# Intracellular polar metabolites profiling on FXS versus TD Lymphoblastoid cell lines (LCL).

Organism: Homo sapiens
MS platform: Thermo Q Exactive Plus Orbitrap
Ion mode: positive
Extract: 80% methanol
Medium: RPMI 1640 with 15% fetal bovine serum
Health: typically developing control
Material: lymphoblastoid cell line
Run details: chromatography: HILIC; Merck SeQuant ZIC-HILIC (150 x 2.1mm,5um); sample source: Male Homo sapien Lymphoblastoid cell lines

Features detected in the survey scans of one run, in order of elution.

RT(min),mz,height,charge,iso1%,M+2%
9.34,311.090,8.0e4,-,-,-
9.34,457.926,7.9e4,-,-,-
9.34,400.976,6.7e4,-,-,-
9.34,235.092,5.2e4,-,-,-
9.34,422.978,4.7e4,-,-,-
9.34,170.096,3.4e4,-,-,-
9.34,198.149,2.9e4,-,-,-
9.34,227.164,2.7e4,-,-,-
9.34,138.128,2.5e4,-,-,-
9.34,207.138,2.2e4,-,-,-
9.37,545.987,5.7e4,-,-,-
9.37,104.096,5.2e4,-,-,-
9.37,140.143,4.2e4,-,-,-
9.37,182.118,2.8e4,-,-,-
9.37,201.160,2.1e4,-,-,-
9.39,502.945,1.1e5,-,-,-
9.39,293.098,7.5e4,-,-,-
9.39,524.927,3.9e4,-,-,-
9.39,139.087,3.8e4,-,-,-
9.39,174.087,2.7e4,-,-,-
9.39,261.221,2.7e4,-,-,-
9.42,459.902,3.0e5,-,-,-
9.42,88.040,1.2e5,-,-,-
9.42,379.936,1.1e5,-,-,-
9.42,481.884,9.5e4,-,-,-
9.42,103.956,4.0e4,-,-,-
9.42,171.138,3.0e4,-,-,-
9.42,74.024,2.9e4,-,-,-
9.44,300.983,2.0e5,-,-,-
9.44,168.066,7.2e4,-,-,-
9.44,167.082,3.7e4,-,-,-
9.44,256.928,3.2e4,-,-,-
9.44,519.869,2.9e4,-,-,-
9.44,599.836,2.5e4,-,-,-
9.44,85.048,2.4e4,-,-,-
9.46,357.934,4.0e5,1,14,13
9.46,414.884,3.0e5,1,12,-
9.46,336.894,3.0e5,-,-,-
9.46,140.011,2.9e5,-,-,-
9.46,155.010,8.5e4,-,-,-
9.46,221.077,7.4e4,-,-,-
9.46,316.961,6.2e4,-,-,-
9.46,76.040,4.7e4,-,-,-
9.46,275.934,4.5e4,-,-,-
9.46,125.096,3.3e4,-,-,-
9.46,302.981,3.2e4,-,-,-
9.46,130.154,3.0e4,-,-,-
9.46,188.092,2.9e4,-,-,-
9.46,116.034,2.8e4,-,-,-
9.46,176.092,2.7e4,-,-,-
9.46,208.133,2.5e4,-,-,-
9.49,373.911,8.4e4,-,-,-
9.49,145.050,6.0e4,-,-,-
9.49,97.029,5.0e4,-,-,-
9.49,430.861,4.7e4,-,-,-
9.49,196.961,4.7e4,-,-,-
9.49,147.055,4.0e4,-,-,-
9.49,116.011,4.0e4,-,-,-
9.49,112.040,3.9e4,-,-,-
9.49,259.957,3.6e4,-,-,-
9.49,134.096,3.3e4,-,-,-
9.49,199.170,2.8e4,-,-,-
9.49,236.957,2.8e4,-,-,-
9.49,271.227,2.4e4,-,-,-
9.51,243.026,1.7e5,-,-,-
9.51,433.887,1.6e5,-,-,-
9.51,261.131,3.0e4,-,-,-
9.51,200.201,2.8e4,-,-,-
9.54,288.084,1.1e5,-,-,-
9.54,260.053,5.9e4,-,-,-
9.54,353.920,5.5e4,-,-,-
9.54,248.088,5.2e4,-,-,-
9.54,151.087,4.0e4,-,-,-
9.54,81.070,3.0e4,-,-,-
9.54,99.044,2.5e4,-,-,-
9.54,126.044,2.5e4,-,-,-
9.54,153.066,2.4e4,-,-,-
9.56,114.092,4.2e5,-,-,-
9.56,335.073,3.7e5,1,13,-
9.56,438.842,2.8e5,-,-,-
9.56,283.019,5.9e4,-,-,-
9.56,395.877,3.9e4,-,-,-
9.56,658.741,3.5e4,-,-,-
9.56,159.157,3.4e4,-,-,-
9.56,218.125,3.0e4,-,-,-
9.58,460.824,7.7e4,-,-,-
9.58,461.918,7.0e4,-,-,-
9.58,240.143,4.1e4,-,-,-
9.58,396.861,4.1e4,-,-,-
9.58,204.138,3.9e4,-,-,-
9.58,78.034,3.4e4,-,-,-
9.58,109.029,2.8e4,-,-,-
9.58,210.149,2.5e4,-,-,-
9.58,182.081,2.2e4,-,-,-
9.61,142.948,1.4e5,-,-,-
9.61,184.048,1.0e5,-,-,-
9.61,436.866,4.1e4,-,-,-
9.61,119.090,4.0e4,-,-,-
9.61,379.915,3.5e4,-,-,-
9.61,212.164,3.3e4,-,-,-
9.61,183.975,2.9e4,-,-,-
9.61,155.082,2.7e4,-,-,-
9.61,456.840,2.4e4,-,-,-
9.61,211.133,2.4e4,-,-,-
9.63,223.075,4.4e4,-,-,-
9.63,177.127,3.3e4,-,-,-
9.63,117.066,2.8e4,-,-,-
9.66,125.043,3.5e5,-,-,-
9.66,262.907,5.4e4,-,-,-
9.66,136.076,3.9e4,-,-,-
9.66,85.065,2.3e4,-,-,-
9.66,200.165,2.2e4,-,-,-
9.68,358.876,4.7e4,-,-,-
9.68,174.149,3.8e4,-,-,-
9.68,174.087,3.2e4,-,-,-
9.68,261.037,2.9e4,-,-,-
9.68,111.081,2.4e4,-,-,-
9.68,417.376,2.4e4,-,-,-
9.68,216.123,2.4e4,-,-,-
9.68,110.097,2.3e4,-,-,-
9.68,169.097,2.3e4,-,-,-
9.70,324.059,2.3e5,-,-,-
9.70,218.984,9.8e4,-,-,-
9.70,212.084,7.3e4,-,-,-
9.70,205.004,5.6e4,-,-,-
9.70,567.970,4.4e4,-,-,-
9.70,182.118,2.7e4,-,-,-
9.70,185.070,2.3e4,-,-,-
9.73,447.067,3.6e5,1,12,-
9.75,725.926,2.5e5,1,29,20
9.75,213.094,7.1e4,-,-,-
9.75,310.113,6.8e4,-,-,-
9.75,132.121,6.6e4,-,-,-
9.75,115.095,4.0e4,-,-,-
9.75,184.082,3.9e4,-,-,-
9.75,245.077,3.8e4,-,-,-
9.75,551.953,3.4e4,-,-,-
9.75,260.011,3.2e4,-,-,-
9.77,203.007,3.3e5,-,-,-
9.77,553.061,1.9e5,-,-,-
9.77,546.999,1.2e5,1,24,-
9.77,348.070,1.1e5,-,-,-
9.77,258.662,9.4e4,-,-,-
9.77,244.033,7.3e4,-,-,-
9.77,747.907,4.7e4,-,-,-
9.77,668.976,4.1e4,-,-,-
9.77,221.017,3.9e4,-,-,-
9.77,212.149,3.8e4,-,-,-
9.77,140.143,2.7e4,-,-,-
9.77,116.053,2.6e4,-,-,-
9.77,140.071,2.5e4,-,-,-
9.80,105.104,1.5e5,-,-,-
9.80,525.029,1.2e5,-,-,-
9.80,347.149,5.0e4,-,-,-
9.80,179.049,4.4e4,-,-,-
9.80,84.064,4.1e4,-,-,-
9.80,136.067,3.8e4,-,-,-
9.80,124.043,3.5e4,-,-,-
9.80,195.088,3.2e4,-,-,-
9.80,184.170,3.0e4,-,-,-
9.80,141.102,2.9e4,-,-,-
9.80,133.076,2.5e4,-,-,-
9.82,212.085,8.0e4,-,-,-
9.82,273.037,5.8e4,-,-,-
9.82,165.071,4.0e4,-,-,-
9.82,188.005,3.9e4,-,-,-
9.82,310.096,3.5e4,-,-,-
9.82,105.074,3.3e4,-,-,-
9.82,97.065,3.1e4,-,-,-
9.82,212.109,3.0e4,-,-,-
9.82,202.144,2.5e4,-,-,-
9.82,82.014,2.4e4,-,-,-
9.82,159.116,2.4e4,-,-,-
9.85,212.106,9.5e4,-,-,-
9.85,268.104,6.5e4,-,-,-
9.85,104.093,5.1e4,-,-,-
9.85,144.048,4.5e4,-,-,-
9.85,151.087,3.8e4,-,-,-
9.85,228.196,3.0e4,-,-,-
9.85,252.144,3.0e4,-,-,-
9.87,103.062,1.8e5,-,-,-
9.87,137.059,1.4e5,-,-,-
9.87,178.107,1.1e5,-,-,-
9.87,195.005,8.9e4,-,-,-
9.87,104.119,7.6e4,-,-,-
9.87,205.082,3.7e4,-,-,-
9.87,241.184,3.3e4,-,-,-
9.87,129.139,3.2e4,-,-,-
9.87,159.100,2.8e4,-,-,-
9.89,298.114,9.3e4,-,-,-
9.89,351.083,3.6e4,-,-,-
9.89,126.066,3.4e4,-,-,-
9.89,133.105,2.5e4,-,-,-
9.92,612.120,5.8e4,-,-,-
9.92,912.005,4.6e4,-,-,-
9.92,232.083,4.1e4,-,-,-
9.92,482.405,3.2e4,-,-,-
9.92,247.094,2.8e4,-,-,-
9.94,97.029,7.4e4,-,-,-
9.94,567.062,6.3e4,-,-,-
